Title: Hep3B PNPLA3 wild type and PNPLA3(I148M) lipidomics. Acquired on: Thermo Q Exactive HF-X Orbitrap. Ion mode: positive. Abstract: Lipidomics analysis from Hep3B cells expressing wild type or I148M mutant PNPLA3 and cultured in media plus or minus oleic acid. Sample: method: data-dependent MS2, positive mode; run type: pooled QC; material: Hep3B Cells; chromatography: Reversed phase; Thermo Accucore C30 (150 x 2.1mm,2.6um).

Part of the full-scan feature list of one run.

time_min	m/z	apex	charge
17.51	694.6338	7.9e5	1
17.51	1246.1613	4.5e5	1
17.51	722.6656	4.4e5	1
17.52	699.5880	5.2e5	1
17.52	600.6073	2.4e5	1
17.52	659.5945	2.2e5	1
17.55	822.6729	2.2e5	-
17.60	634.6493	1.6e6	1
17.62	647.5581	2.6e5	1
17.62	670.6340	2.1e5	1
17.62	642.6028	1.8e5	1
17.64	673.5738	2.1e5	1
17.64	644.6339	1.7e5	-
17.69	698.6416	3.5e5	1
17.70	658.6492	8.3e5	1
17.70	676.6597	5.4e5	1
17.73	608.6337	1.3e6	1
17.85	780.6861	2.2e5	1
17.86	1056.8192	2.5e5	1
17.87	603.5338	1.7e5	-
17.88	1230.3560	4.9e5	1
17.88	1229.3443	2.3e5	-
17.89	1202.3333	2.4e6	1
17.89	679.7089	1.9e5	1
17.90	616.6376	1.8e5	1
17.91	672.6257	2.7e6	1
17.91	695.7048	8.1e5	1
17.91	694.6812	6.8e5	-
17.91	723.7327	4.3e5	1
17.91	264.2682	3.5e5	1
17.91	1322.2629	3.1e5	1
17.91	383.3302	2.1e5	-
17.92	614.6228	7.9e5	1
17.92	829.7157	3.9e5	1
17.92	864.7632	2.5e5	1
17.92	688.5998	2.5e5	1
17.92	862.7487	1.9e5	-
17.94	840.7283	1.7e5	-
18.09	830.6628	9.5e5	1
18.19	622.6491	3.4e5	1
18.19	840.6859	1.6e6	1
18.19	812.6541	9.7e5	1
18.19	795.6277	7.5e5	1
18.19	817.6095	4.9e5	1
18.19	839.6630	3.4e5	-
18.20	826.6687	1.9e5	1
18.20	734.6432	1.9e5	1
18.20	652.6596	1.9e5	1
18.21	890.7791	4.7e5	1
18.22	918.8103	5.3e5	1
18.22	1388.9582	3.7e5	1
18.22	895.7350	3.4e5	1
18.23	864.7641	3.2e5	1
18.23	869.7196	2.8e5	1
18.24	892.7934	5.1e5	-
18.24	1304.3731	4.3e5	1
18.25	1277.3527	2.3e6	1
18.25	1276.3520	1.8e6	-
18.25	1303.3627	2.1e5	-
18.29	788.6754	1.8e5	-
18.30	966.8088	1.9e5	1
18.34	1414.9731	7.5e5	1
18.34	1397.9471	3.5e5	1
18.34	646.6508	3.8e5	1
18.34	664.6625	2.3e5	-
18.36	696.6496	4.2e5	1
18.37	722.6649	7.4e5	1
18.37	750.6967	3.8e5	1
18.37	724.6792	2.9e5	1
18.37	738.6597	6.8e5	1
18.37	727.6205	3.5e5	1
18.37	767.6945	2.9e5	1
18.37	423.3825	2.6e5	1
18.38	712.6441	2.9e5	1
18.38	743.6173	1.8e5	-
18.39	652.6593	2.0e5	1
18.40	766.6904	5.9e5	-
18.41	890.7228	1.9e5	1
18.41	871.7344	1.9e5	-
18.42	894.8089	4.4e5	1
18.43	1440.9885	1.1e6	1
18.43	940.7389	2.9e5	1
18.43	866.7777	2.7e5	1
18.44	1423.9618	4.2e5	1
18.44	662.6804	2.2e5	1
18.45	916.7381	1.8e5	1
18.48	369.3510	2.0e5	-
18.49	966.7538	5.4e5	1
18.49	994.7840	2.5e5	1
18.52	869.7398	2.0e5	1
18.52	1467.0039	9.9e5	1
18.52	840.7065	7.4e5	1
18.52	814.6914	5.1e5	-
18.52	1449.9777	4.6e5	1
18.52	927.6264	2.8e5	1
18.52	873.7137	1.9e5	1
18.52	865.7079	1.9e5	-
18.52	804.6801	1.9e5	1
18.52	925.6119	1.8e5	1
18.53	890.7792	8.2e5	1
18.53	910.7604	5.2e5	1
18.53	887.6875	4.4e5	1
18.53	909.7444	4.1e5	-
18.53	903.6617	2.5e5	1
18.53	914.7799	2.1e5	1
18.53	895.7398	2.0e5	1
18.53	696.6496	1.9e5	1
18.54	968.8248	3.3e5	1
18.54	880.7147	2.2e5	-
18.54	908.7458	2.1e5	-
18.55	940.7965	3.5e5	1
18.56	1351.3717	2.2e6	1
18.56	1350.3707	1.6e6	-
18.56	1378.3916	3.7e5	1
18.56	383.3303	2.2e5	-
18.56	1377.3823	2.0e5	-
18.58	764.6753	1.0e6	1
18.58	603.5339	2.3e5	1
18.58	1429.9919	1.7e5	-
18.59	792.7062	7.0e5	-
18.59	945.8249	2.1e5	-
18.60	923.7658	3.2e5	1
18.60	769.6305	2.2e5	1
18.60	895.8128	2.1e5	1
18.60	636.6646	1.9e6	1
18.60	918.8105	8.4e5	1
18.60	920.8238	7.1e5	1
18.60	946.8424	5.8e5	1
18.60	897.7500	2.9e5	1
18.60	577.5182	1.8e5	-
18.61	892.7939	7.4e5	1
18.61	793.7099	3.5e5	1
18.62	862.7483	1.8e5	1
18.67	916.7382	6.1e5	1
18.67	944.7641	4.5e5	1
18.68	660.6646	8.6e5	1
18.68	678.6751	5.8e5	1
18.68	1390.9737	5.4e5	1
18.68	872.7105	4.0e5	-
18.68	1373.9468	2.4e5	1
18.70	864.7638	5.1e5	1
18.71	942.7540	9.0e5	1
18.71	970.7819	4.4e5	1
18.74	795.6462	2.4e5	1
18.74	818.7211	8.3e5	1
18.74	916.7948	3.3e5	1
18.74	708.6303	2.6e5	1
18.75	790.6910	1.3e6	1
18.75	1399.9626	1.2e6	1
18.75	871.6780	3.8e5	-
18.75	845.6630	3.4e5	1
18.75	369.3510	3.1e5	1
18.75	944.8246	2.7e5	-
18.75	846.6941	2.5e5	-
18.75	726.6594	1.9e5	-
18.75	1421.9406	1.9e5	1
18.76	840.7064	2.6e6	1
18.76	1416.9886	2.5e6	1
18.76	968.7689	7.2e5	1
18.76	996.7990	2.7e5	1
18.77	854.7230	2.5e5	1
18.78	778.6908	5.8e5	1
18.78	752.6755	4.4e5	1
18.78	967.8175	3.3e5	-
18.78	780.7055	3.2e5	-
18.78	943.8115	1.8e5	-
18.79	383.3302	2.9e6	1
18.79	894.7500	1.8e6	1
18.79	710.6435	2.6e5	1
18.79	1476.9962	2.4e5	-
18.79	602.5215	2.3e5	-
18.79	880.7326	2.0e5	1
18.81	942.8087	2.7e5	-
18.81	521.4557	1.8e5	1
18.81	1425.9776	2.2e6	1
18.81	1493.0198	5.9e5	1
18.81	601.5182	4.9e5	-
18.81	573.4870	4.6e5	1
18.81	1447.9541	3.7e5	1
18.81	1475.9908	2.6e5	-
18.84	790.7601	2.5e5	1
18.84	954.7881	1.9e5	1
18.85	1425.3898	1.7e6	1
18.85	1424.3892	1.1e6	-
18.85	1452.4103	2.9e5	1
18.85	897.6936	4.7e5	1
18.85	894.8078	2.7e5	1
18.86	920.7673	1.9e6	1
18.88	866.7773	1.8e5	1
18.89	968.7691	1.7e6	1
18.89	996.7987	6.2e5	1
18.89	1404.9887	1.9e5	-
18.90	599.5025	3.8e5	1
18.90	995.7844	2.2e5	-
18.91	1469.0195	2.9e6	1
18.91	942.7535	1.6e6	1
18.91	805.7126	2.9e5	-
18.91	994.7849	1.8e5	-
18.92	1473.9700	2.0e5	1
18.92	1451.9928	1.2e6	1
18.93	804.7096	4.7e5	-
18.93	964.7949	1.7e5	1
18.94	923.7110	2.3e5	1
18.94	948.7939	2.2e5	-
18.94	1413.9775	1.9e5	1
18.95	1432.0076	3.6e5	-
18.97	948.8547	2.3e5	1
18.98	922.8384	2.2e5	1
19.00	844.7344	2.2e6	-
19.00	847.6767	5.9e5	1
19.00	821.6624	4.5e5	1
19.01	871.7561	1.2e6	1
19.01	863.6505	2.1e5	1
19.02	873.6916	3.7e5	-
19.03	790.6910	5.9e5	1
19.05	992.8269	2.4e5	1
19.07	710.6443	3.8e5	-
19.07	848.7310	2.9e5	1
19.07	367.3353	2.2e5	-
19.07	772.6499	9.6e5	1
19.07	787.6221	4.9e5	1
19.07	663.6395	1.8e5	-
19.08	1458.0234	3.8e5	-
19.09	467.4087	9.2e5	1
19.09	808.7368	9.1e5	1
19.09	745.6260	4.5e5	1
19.09	973.8011	4.1e5	1
19.09	369.3510	4.0e5	1
19.09	1439.9932	2.9e5	1
19.09	711.6465	2.1e5	-
19.09	760.5292	2.0e5	-
19.09	999.7402	1.8e5	1
19.10	495.4402	2.0e6	1
19.10	771.6460	2.0e6	-
19.10	1498.4076	1.3e6	1
19.10	780.7065	1.1e6	1
19.10	880.7332	8.2e5	1
19.10	1526.4272	4.0e5	1
19.10	754.6905	3.5e5	1
19.10	799.2639	2.4e5	-
19.10	772.9275	2.2e5	-
19.10	1423.9589	2.1e5	-
19.10	1021.7982	1.7e5	-
19.11	797.6619	2.0e6	1
19.11	493.4243	1.7e6	1
19.11	523.4721	7.5e5	1
19.11	1392.9887	6.2e5	1
19.11	854.7221	5.8e5	1
19.11	725.6851	2.7e5	-
19.11	1401.9778	1.4e6	-
19.11	550.4904	6.9e5	-
19.11	1022.8151	6.0e5	1
19.11	1403.9844	5.8e5	1
19.11	750.6962	5.7e5	1
19.11	813.6359	5.2e5	1
19.11	946.8405	5.0e5	1
19.11	786.2296	2.5e5	-
19.11	302.7881	1.8e5	-
19.12	1420.0074	2.4e6	1
19.12	918.8100	1.2e6	1
19.12	520.5079	6.2e5	1
19.12	892.7940	5.9e5	1
19.12	849.7724	5.1e5	-
19.12	724.6814	3.3e5	-
19.12	1375.9620	3.3e5	-
19.12	778.7634	3.0e5	-
19.12	451.4138	2.5e5	-
19.12	973.7256	2.5e5	1
19.12	982.7842	1.7e5	1
19.13	214.5741	2.5e5	-
19.14	1402.9813	1.1e6	-
19.14	906.7536	1.2e6	1
19.14	548.4748	8.2e5	-
19.14	1376.9650	3.2e5	1
19.14	779.7672	1.8e5	-
19.14	849.8362	1.8e5	1
19.15	804.7783	1.2e6	1
19.17	874.7452	2.2e5	-
19.18	892.7381	5.8e5	1
19.18	839.6508	3.6e5	-
19.18	518.4924	2.0e5	1
19.19	731.6849	5.4e5	1
19.19	1450.9780	3.7e5	-
19.19	889.6667	2.4e5	1
19.19	464.3729	2.1e5	-
19.20	873.6934	7.6e5	1
19.20	851.7091	3.9e5	1
19.20	910.7855	3.6e5	-
19.20	569.4557	2.3e5	-
19.21	547.4713	2.0e6	-
19.21	823.6778	1.1e6	-
19.21	932.7696	5.5e5	1
19.21	1478.0053	3.9e5	1
19.21	302.7944	1.9e5	-
19.22	746.6769	1.8e6	1
19.22	882.7572	6.1e5	-
19.22	847.6808	4.1e5	1
19.22	825.6857	3.0e5	1
19.22	936.8014	2.9e5	1
19.22	760.6906	2.5e5	-
19.22	761.5864	1.8e5	-
19.22	801.6927	1.8e5	-
19.22	1495.0352	6.8e5	1
19.22	915.6830	3.5e5	1
19.22	911.7891	2.4e5	-
19.22	624.5060	2.0e5	-
19.22	596.4747	1.9e5	-
19.23	923.7873	2.6e6	1
19.23	899.7087	9.4e5	1
19.23	1449.9711	4.7e5	-
19.23	877.7260	4.5e5	1
19.23	902.6181	2.2e5	-
19.23	886.9882	2.0e5	-
19.23	876.2635	1.8e5	-
19.24	824.6811	8.1e5	-
19.24	574.4903	4.5e5	-
19.24	597.4862	2.8e5	1
19.25	595.4712	3.1e5	-
19.25	338.3411	3.0e5	-
19.25	658.5954	1.7e5	-
19.25	730.6819	9.2e5	-
19.26	825.6060	2.4e5	-
19.26	811.9232	2.3e5	-
19.26	876.7939	1.7e5	-
19.26	1408.0063	1.7e5	-
19.27	573.4869	1.0e6	-
19.27	748.6830	3.4e5	-
19.27	663.6313	3.1e5	-
19.27	411.3613	2.8e5	-
19.28	601.5182	2.4e6	1
19.28	577.5181	1.4e6	1
19.28	519.4401	1.2e6	1
19.28	724.6802	8.7e5	1
19.28	698.6646	6.3e5	1
19.28	754.6903	5.6e5	1
19.28	425.3981	4.6e5	-
19.28	689.6428	3.4e5	1
19.28	1475.9874	3.2e5	-
19.28	645.4878	2.4e5	1
19.28	664.6956	2.2e5	-
19.28	840.6547	2.1e5	-
19.28	727.5653	2.1e5	-
19.28	659.5065	2.0e5	-
19.28	591.4394	1.7e5	-
19.29	936.7833	8.8e5	1
19.29	713.5488	4.0e5	1
19.29	313.2731	2.4e5	-
19.29	739.5660	2.3e5	1
19.29	339.2888	2.1e5	-
19.29	604.4438	2.0e5	-
19.29	888.3985	2.0e5	-
19.29	584.4720	2.0e5	-
19.29	647.6429	1.9e5	-
19.29	960.7959	1.8e5	-
19.29	907.7247	1.3e6	-
19.29	781.6122	3.8e5	1
19.29	1250.1333	3.1e5	1
19.29	535.3774	2.8e5	-
19.29	467.3152	2.5e5	-
19.29	1407.0025	2.1e5	-
19.29	672.5044	2.1e5	-
19.29	916.7948	1.7e5	-
19.29	1682.4098	1.7e5	-
19.30	885.6715	1.4e6	1
19.30	856.7379	1.2e6	-
19.30	830.7233	6.7e5	1
19.30	1476.9928	3.7e5	-
19.30	901.6454	3.6e5	1
19.30	925.6123	3.3e5	1
19.30	603.4401	3.1e5	-
19.30	399.2518	2.2e5	-
19.30	936.7391	2.0e5	-
19.30	273.1844	1.8e5	-
19.31	946.8401	7.8e5	1
19.31	246.1008	3.1e5	-
19.31	214.5759	2.5e5	-
19.31	945.8201	2.5e5	-
19.31	991.7128	2.0e5	-
19.31	727.6692	1.7e5	-
19.32	918.8103	2.2e6	1
19.32	1434.0221	4.5e5	1
19.32	975.7400	4.5e5	1
19.32	551.5025	4.1e5	1
19.32	671.5022	3.8e5	-
19.32	984.8003	2.7e5	1
19.33	1267.1532	2.0e5	1
19.33	619.5286	1.9e5	-
19.33	953.7572	1.7e5	-
19.33	892.7947	1.2e6	1
19.33	1572.4262	8.1e5	1
19.33	857.7414	8.0e5	-
19.33	1024.8305	7.2e5	1
19.33	958.7845	4.4e5	1
19.33	949.7252	3.7e5	1
19.33	1012.8305	2.0e5	-
19.34	774.7067	9.9e5	1
19.34	1600.4444	2.8e5	1
19.34	1415.9922	2.8e5	-
19.34	217.1044	2.5e5	-
19.34	986.8123	2.3e5	1
